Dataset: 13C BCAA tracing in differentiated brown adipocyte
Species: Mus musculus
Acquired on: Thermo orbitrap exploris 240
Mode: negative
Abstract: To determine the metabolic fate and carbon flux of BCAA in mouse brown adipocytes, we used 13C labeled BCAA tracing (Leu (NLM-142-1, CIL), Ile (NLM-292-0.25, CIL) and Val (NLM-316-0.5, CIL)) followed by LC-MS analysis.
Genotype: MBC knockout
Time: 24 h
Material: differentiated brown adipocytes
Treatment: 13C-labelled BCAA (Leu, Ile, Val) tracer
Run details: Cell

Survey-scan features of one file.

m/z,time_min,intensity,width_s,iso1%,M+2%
194.9398,10.63,7.7e4,9,-,-
96.9774,10.64,4.7e5,12,-,-
89.0244,10.66,9.6e5,41,-,-
135.0452,10.70,1.3e5,56,-,-
96.9698,10.71,5.2e5,43,-,-
182.9886,10.71,2.5e5,35,-,-
112.9879,10.72,7.3e4,14,-,-
154.9474,10.74,5.2e5,7,-,-
87.0087,10.74,1.9e5,27,-,-
173.9575,10.75,3.6e5,18,-,-
98.9668,10.75,1.9e5,39,-,-
95.9802,10.78,7.9e5,19,-,-
171.0663,10.78,7.1e4,57,-,-
154.9474,10.81,6.0e5,4,-,-
85.0295,10.81,2.8e5,24,-,-
173.9575,10.83,4.1e5,5,-,-
154.9474,10.85,5.6e5,3,-,-
94.9787,10.88,1.2e5,13,-,-
91.0401,10.90,6.0e5,16,-,-
146.9660,10.90,5.2e5,7,-,-
173.9574,10.90,4.2e5,6,-,-
96.9774,10.93,5.2e5,7,-,-
154.9474,10.97,5.7e5,7,-,-
146.9660,10.98,6.2e5,5,-,-
173.9574,10.98,4.1e5,5,-,-
95.9802,11.01,8.0e5,21,-,-
182.9886,11.01,2.6e5,12,-,-
96.9774,11.03,5.2e5,10,-,-
155.0043,11.03,6.6e4,4,-,-
179.0381,11.08,3.5e5,20,-,-
179.0381,11.14,3.6e5,3,-,-
174.9547,11.14,3.2e5,24,-,-
154.9474,11.15,6.2e5,11,-,-
94.9786,11.18,1.4e5,19,-,-
89.0244,11.20,9.4e5,9,-,-
96.9774,11.20,4.9e5,3,-,-
134.9732,11.20,2.9e5,30,-,-
156.9985,11.22,1.5e5,78,-,-
179.0381,11.23,3.7e5,7,-,-
154.9474,11.24,6.3e5,7,-,-
